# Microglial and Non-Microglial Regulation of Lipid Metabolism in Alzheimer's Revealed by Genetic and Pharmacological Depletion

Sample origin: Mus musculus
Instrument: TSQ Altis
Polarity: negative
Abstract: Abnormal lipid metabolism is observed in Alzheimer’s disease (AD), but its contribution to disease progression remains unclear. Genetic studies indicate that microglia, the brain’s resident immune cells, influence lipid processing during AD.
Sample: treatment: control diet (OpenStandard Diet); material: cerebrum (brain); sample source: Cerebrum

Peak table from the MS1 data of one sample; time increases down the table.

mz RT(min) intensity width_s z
522.3 0.08 8.1e4 3 -
761.7 0.08 7.8e4 6 -
651.3 0.08 6.8e4 3 -
704.6 0.08 6.6e4 5 -
989.5 0.08 5.3e4 2 -
640.6 0.08 4.2e4 5 -
755.6 0.09 9.4e4 3 -
891.5 0.09 7.0e4 5 -
664.0 0.09 7.0e4 5 -
787.3 0.09 6.6e4 5 -
664.8 0.09 6.3e4 7 -
932.7 0.09 5.9e4 4 -
697.8 0.09 5.8e4 6 -
958.7 0.09 4.9e4 4 -
970.7 0.09 4.0e4 4 -
976.2 0.09 3.8e4 3 -
671.9 0.09 3.5e4 4 -
896.3 0.10 8.0e4 3 1
596.6 0.10 7.1e4 4 -
813.2 0.10 6.7e4 3 -
802.3 0.10 6.5e4 5 -
680.9 0.10 6.0e4 6 -
538.1 0.10 5.7e4 5 -
868.9 0.10 4.8e4 3 -
952.5 0.10 4.7e4 6 -
926.1 0.10 4.0e4 3 -
718.7 0.11 9.6e4 6 -
731.4 0.11 8.7e4 3 -
739.4 0.11 8.5e4 3 -
772.2 0.11 7.9e4 4 -
619.6 0.11 7.7e4 5 -
652.0 0.11 6.2e4 3 -
982.1 0.11 5.6e4 7 -
914.4 0.11 5.3e4 3 -
500.1 0.11 5.2e4 8 -
623.4 0.11 5.0e4 4 -
674.4 0.12 1.4e5 3 -
672.4 0.12 1.2e5 6 1
690.3 0.12 1.0e5 3 -
716.3 0.12 8.4e4 6 -
685.0 0.12 6.6e4 3 -
645.4 0.12 5.8e4 7 -
877.2 0.12 5.0e4 3 -
534.4 0.12 4.6e4 3 -
510.3 0.12 4.5e4 3 -
853.2 0.12 3.7e4 3 -
874.0 0.12 2.5e4 4 -
561.8 0.13 1.3e5 5 -
505.4 0.13 7.3e4 5 -
576.6 0.13 7.1e4 3 -
891.9 0.13 6.5e4 6 -
994.4 0.13 8.0e4 2 -
649.3 0.13 7.9e4 4 -
587.4 0.13 7.3e4 3 -
636.0 0.13 7.1e4 5 -
657.9 0.13 5.7e4 3 -
717.9 0.13 5.6e4 2 -
912.6 0.13 5.6e4 7 -
714.7 0.13 5.5e4 4 -
626.8 0.13 4.8e4 3 -
927.2 0.13 4.6e4 3 -
972.2 0.13 4.4e4 7 -
736.0 0.14 9.5e4 4 -
905.7 0.14 6.0e4 7 -
907.6 0.14 5.6e4 4 -
937.5 0.14 5.4e4 5 -
927.9 0.14 4.9e4 4 -
614.4 0.14 4.6e4 4 -
934.4 0.14 4.4e4 6 -
899.4 0.15 7.9e4 11 1
754.3 0.15 7.8e4 3 -
633.5 0.15 7.3e4 8 -
855.6 0.15 7.3e4 4 -
642.9 0.15 6.7e4 13 -
590.3 0.15 6.2e4 5 -
733.7 0.15 6.1e4 3 -
506.3 0.15 5.8e4 7 -
591.2 0.15 5.5e4 7 -
970.2 0.15 4.0e4 4 -
851.7 0.16 8.5e4 5 -
809.4 0.16 7.8e4 9 -
529.7 0.16 7.5e4 11 -
938.8 0.16 6.7e4 3 -
941.6 0.16 6.7e4 6 -
960.4 0.16 6.6e4 9 -
896.6 0.16 6.5e4 6 -
992.5 0.16 5.7e4 9 -
827.6 0.16 5.4e4 5 -
818.2 0.16 5.4e4 7 -
979.5 0.16 5.0e4 6 -
935.8 0.16 5.0e4 4 -
953.3 0.16 4.6e4 3 -
932.4 0.16 3.4e4 5 -
975.4 0.16 3.3e4 5 -
519.7 0.17 9.7e4 10 -
532.3 0.17 7.1e4 6 -
703.7 0.17 6.8e4 5 -
616.7 0.17 6.7e4 4 -
921.6 0.17 6.7e4 5 -
887.4 0.17 6.6e4 6 -
731.8 0.17 6.3e4 5 -
955.2 0.17 5.9e4 3 -
951.7 0.17 5.2e4 5 -
860.0 0.17 5.1e4 3 -
916.0 0.17 3.4e4 4 -
507.1 0.18 9.5e4 6 -
903.3 0.18 7.8e4 4 -
829.3 0.18 7.4e4 3 -
918.9 0.18 7.3e4 5 -
784.0 0.18 7.2e4 7 -
654.3 0.18 7.2e4 8 -
898.6 0.18 7.2e4 3 -
508.7 0.18 7.0e4 5 -
909.5 0.18 5.1e4 4 -
637.8 0.18 5.0e4 4 -
990.6 0.18 4.6e4 9 -
971.1 0.18 3.7e4 5 -
604.4 0.18 9.4e4 7 -
505.7 0.18 7.9e4 5 -
683.1 0.18 7.1e4 4 -
967.5 0.18 7.0e4 2 -
681.7 0.18 6.1e4 4 -
986.4 0.18 6.1e4 2 -
740.7 0.18 5.7e4 5 -
631.1 0.18 5.5e4 9 -
935.3 0.18 5.0e4 3 -
900.2 0.18 4.6e4 15 -
963.9 0.18 4.5e4 10 -
645.1 0.19 9.3e4 4 -
713.2 0.19 8.8e4 7 -
612.6 0.19 8.1e4 6 -
969.6 0.19 8.1e4 5 -
741.9 0.19 7.8e4 4 -
781.5 0.19 7.4e4 3 -
578.2 0.19 7.4e4 6 -
738.1 0.19 6.8e4 9 -
701.2 0.19 6.7e4 6 -
926.0 0.19 5.8e4 7 -
998.2 0.19 4.4e4 7 -
620.0 0.19 4.4e4 3 -
939.5 0.19 4.2e4 5 -
928.9 0.19 3.3e4 3 -
734.7 0.20 8.6e4 7 -
671.5 0.20 7.7e4 8 -
648.3 0.20 7.2e4 6 -
704.3 0.20 7.1e4 8 -
599.6 0.20 6.9e4 5 -
625.7 0.20 6.0e4 9 -
944.8 0.20 5.8e4 6 1
968.9 0.20 4.2e4 4 -
957.9 0.20 3.5e4 13 -
744.2 0.21 1.2e5 7 -
728.8 0.21 9.0e4 4 -
721.8 0.21 8.6e4 4 -
713.9 0.21 8.0e4 4 -
662.6 0.21 7.9e4 17 -
978.7 0.21 7.9e4 2 -
993.4 0.21 6.1e4 6 -
732.4 0.21 5.9e4 4 -
855.9 0.21 5.8e4 4 -
963.0 0.21 5.5e4 6 -
616.3 0.21 5.0e4 6 -
933.5 0.21 4.8e4 6 -
657.5 0.22 9.8e4 3 -
706.7 0.22 9.7e4 7 -
857.4 0.22 9.6e4 4 -
819.7 0.22 8.4e4 17 -
813.5 0.22 8.4e4 7 -
639.5 0.22 8.0e4 7 -
703.5 0.22 7.9e4 7 -
735.7 0.22 7.7e4 5 -
605.1 0.22 7.3e4 9 -
531.8 0.22 5.7e4 10 -
663.8 0.22 5.6e4 7 -
995.6 0.22 5.5e4 2 1
972.7 0.22 5.2e4 5 -
927.6 0.22 5.1e4 4 -
665.0 0.22 4.9e4 6 -
937.7 0.22 4.3e4 5 -
936.4 0.22 4.3e4 4 -
976.7 0.22 4.2e4 5 -
647.3 0.23 8.5e4 6 -
626.5 0.23 8.5e4 7 -
603.9 0.23 6.5e4 7 -
704.9 0.23 6.4e4 8 -
871.9 0.23 5.3e4 6 -
983.0 0.23 4.6e4 3 -
957.4 0.23 4.4e4 12 -
977.3 0.23 4.1e4 4 -
524.1 0.23 1.2e5 4 -
690.3 0.23 9.9e4 5 -
827.7 0.23 9.4e4 5 -
619.4 0.23 8.8e4 15 -
816.7 0.23 8.8e4 3 -
760.7 0.23 7.7e4 4 -
980.8 0.23 7.6e4 8 -
816.0 0.23 6.0e4 4 -
910.1 0.23 5.9e4 4 -
983.9 0.23 5.6e4 3 1
948.8 0.23 5.5e4 4 -
653.3 0.23 5.2e4 6 -
947.9 0.23 4.5e4 5 -
807.0 0.24 1.0e5 5 -
628.3 0.24 9.5e4 9 -
665.7 0.24 8.2e4 10 -
852.0 0.24 7.9e4 3 -
941.3 0.24 7.0e4 6 -
874.9 0.24 5.6e4 3 -
915.8 0.24 5.0e4 6 -
594.2 0.24 4.6e4 4 -
974.7 0.24 4.2e4 4 -
871.3 0.24 3.7e4 3 -
967.9 0.24 3.6e4 3 -
772.6 0.25 1.6e5 10 -
737.7 0.25 1.2e5 12 -
680.5 0.25 1.1e5 9 -
770.9 0.25 9.1e4 7 -
663.3 0.25 8.2e4 3 -
634.7 0.25 6.8e4 7 -
733.1 0.25 6.6e4 5 -
967.6 0.25 6.2e4 8 -
977.6 0.25 4.8e4 5 -
901.0 0.25 4.7e4 6 -
501.1 0.26 1.5e5 5 -
730.9 0.26 9.8e4 2 1
629.3 0.26 9.6e4 21 -
613.8 0.26 7.8e4 5 -
702.7 0.26 7.3e4 5 -
982.6 0.26 6.3e4 4 -
507.8 0.26 5.9e4 4 -
827.0 0.26 5.8e4 4 -
991.7 0.26 5.7e4 4 -
896.1 0.26 5.6e4 2 -
956.9 0.26 5.1e4 10 -
781.0 0.27 1.2e5 4 -
747.6 0.27 1.1e5 4 -
718.3 0.27 1.1e5 6 -
675.3 0.27 1.0e5 10 -
857.7 0.27 9.9e4 4 -
867.6 0.27 7.8e4 3 -
593.6 0.27 7.2e4 5 -
712.8 0.27 6.8e4 9 -
989.7 0.27 6.7e4 3 -
722.9 0.27 6.0e4 4 -
505.5 0.27 6.0e4 8 -
970.6 0.27 5.5e4 4 -
959.4 0.27 5.0e4 8 -
855.1 0.27 4.6e4 6 -
742.4 0.28 1.3e5 7 -
776.6 0.28 1.1e5 12 -
579.7 0.28 8.4e4 6 -
943.4 0.28 7.6e4 3 -
637.9 0.28 7.6e4 7 -
937.2 0.28 7.3e4 2 1
801.6 0.28 6.7e4 11 -
507.4 0.28 5.7e4 4 -
955.1 0.28 5.4e4 8 -
998.4 0.28 4.9e4 4 1
965.8 0.28 4.0e4 4 -
996.0 0.28 3.9e4 4 -
689.3 0.28 1.0e5 5 -
814.9 0.28 1.0e5 5 -
500.2 0.28 9.1e4 6 -
657.8 0.28 9.0e4 4 -
653.9 0.28 8.5e4 10 -
587.8 0.28 7.5e4 13 -
697.8 0.28 7.2e4 6 -
660.2 0.28 7.2e4 4 -
632.4 0.28 7.1e4 5 -
958.9 0.28 6.7e4 2 -
617.7 0.28 6.6e4 12 -
633.5 0.28 6.3e4 8 -
804.0 0.28 5.5e4 5 -
982.0 0.28 4.3e4 10 -
587.3 0.29 1.3e5 3 1
856.5 0.29 1.2e5 3 -
662.9 0.29 9.9e4 3 -
761.1 0.29 9.5e4 4 -
638.6 0.29 9.2e4 7 -
817.2 0.29 8.4e4 4 -
735.4 0.29 7.3e4 10 -
927.8 0.29 6.9e4 7 -
983.4 0.29 6.4e4 3 -
908.2 0.29 6.2e4 3 -
698.8 0.29 6.0e4 7 -
533.1 0.29 6.0e4 6 -
609.2 0.29 5.4e4 7 -
988.9 0.29 5.0e4 8 -
945.3 0.29 4.5e4 10 -
972.4 0.29 3.1e4 5 -
762.1 0.30 1.2e5 3 -
720.0 0.30 9.6e4 3 -
833.7 0.30 9.6e4 8 -
639.8 0.30 8.6e4 5 -
733.8 0.30 8.2e4 9 -
515.4 0.30 7.9e4 3 -
802.5 0.30 7.4e4 9 -
756.1 0.30 7.3e4 4 -
860.9 0.30 7.2e4 3 -
812.9 0.30 6.0e4 3 -
603.2 0.30 5.1e4 5 -
913.2 0.30 4.7e4 2 -
508.2 0.30 4.2e4 4 -
969.9 0.30 4.1e4 4 -
750.8 0.31 1.6e5 5 -
751.7 0.31 1.3e5 2 -
716.9 0.31 1.1e5 5 -
624.3 0.31 1.0e5 5 -
519.6 0.31 8.6e4 4 -
634.3 0.31 7.0e4 4 -
870.1 0.31 5.3e4 5 -
534.0 0.31 4.8e4 6 -
915.3 0.31 4.7e4 10 -
924.5 0.32 3.5e5 2 1
904.5 0.32 2.2e5 2 1
778.7 0.32 2.0e5 8 -
922.5 0.32 1.6e5 4 -
950.5 0.32 1.6e5 2 1
949.6 0.32 1.5e5 3 -
880.6 0.32 1.5e5 12 -
916.4 0.32 1.5e5 2 1
910.6 0.32 1.4e5 2 -
671.8 0.32 1.4e5 4 -
903.4 0.32 1.2e5 5 -
874.6 0.32 1.2e5 4 -
948.3 0.32 1.2e5 6 1
947.4 0.32 1.1e5 3 -
932.6 0.32 1.1e5 3 1
897.7 0.32 1.1e5 4 -
898.6 0.32 1.1e5 4 -
737.1 0.32 1.0e5 10 -
705.9 0.32 1.0e5 3 -
930.5 0.32 9.9e4 3 1
934.7 0.32 9.1e4 3 -
621.7 0.32 9.0e4 3 -
939.5 0.32 8.4e4 7 -
909.1 0.32 8.1e4 5 -
929.7 0.32 7.8e4 2 -
943.0 0.32 7.1e4 10 -
785.2 0.32 5.8e4 6 -
615.1 0.32 5.2e4 5 -
962.2 0.32 4.7e4 4 -
772.3 0.33 1.5e5 4 -
523.7 0.33 1.2e5 9 -
507.0 0.33 1.0e5 7 -
641.1 0.33 9.8e4 6 -
601.2 0.33 9.7e4 6 -
909.8 0.33 9.2e4 7 -
853.4 0.33 9.1e4 5 -
602.5 0.33 8.6e4 5 -
691.9 0.33 7.4e4 12 -
902.5 0.33 7.0e4 6 -
692.3 0.33 6.3e4 3 -
906.1 0.33 6.1e4 4 -
703.5 0.33 5.8e4 3 -
952.7 0.33 5.7e4 7 -
912.9 0.33 5.2e4 7 -
999.1 0.33 4.8e4 3 -
922.0 0.33 4.6e4 5 -
575.6 0.33 9.8e4 13 -
781.6 0.33 9.6e4 7 -
585.7 0.33 9.6e4 13 -
719.1 0.33 9.2e4 7 -
655.9 0.33 8.5e4 6 -
741.8 0.33 7.6e4 8 -
645.9 0.33 7.2e4 13 -
866.8 0.33 6.8e4 6 -
875.9 0.33 6.6e4 5 -
928.1 0.33 6.1e4 4 1
932.0 0.33 5.8e4 6 -
992.4 0.33 5.1e4 8 -
958.4 0.33 4.9e4 4 -
839.7 0.34 1.0e5 14 -
862.0 0.34 1.0e5 6 -
606.3 0.34 9.3e4 3 -
689.7 0.34 9.2e4 4 -
757.9 0.34 7.9e4 7 -
799.5 0.34 7.8e4 10 -
759.2 0.34 6.9e4 6 -
782.3 0.34 6.6e4 4 -
772.7 0.35 2.0e5 4 -
598.7 0.35 1.3e5 4 -
817.7 0.35 1.3e5 6 -
730.5 0.35 1.2e5 11 -
620.8 0.35 9.6e4 4 -
852.4 0.35 9.3e4 5 -
656.6 0.35 9.3e4 6 -
798.9 0.35 9.1e4 10 -
618.3 0.35 9.0e4 4 -
734.2 0.35 8.0e4 5 -
981.5 0.35 7.1e4 5 -
896.2 0.35 6.9e4 4 -
962.9 0.35 6.5e4 4 -
990.5 0.35 6.2e4 9 1
738.5 0.36 1.3e5 5 -
743.6 0.36 1.3e5 4 -
893.6 0.36 1.1e5 4 -
895.5 0.36 9.1e4 6 -
638.9 0.36 8.7e4 7 -
993.9 0.36 8.3e4 2 -
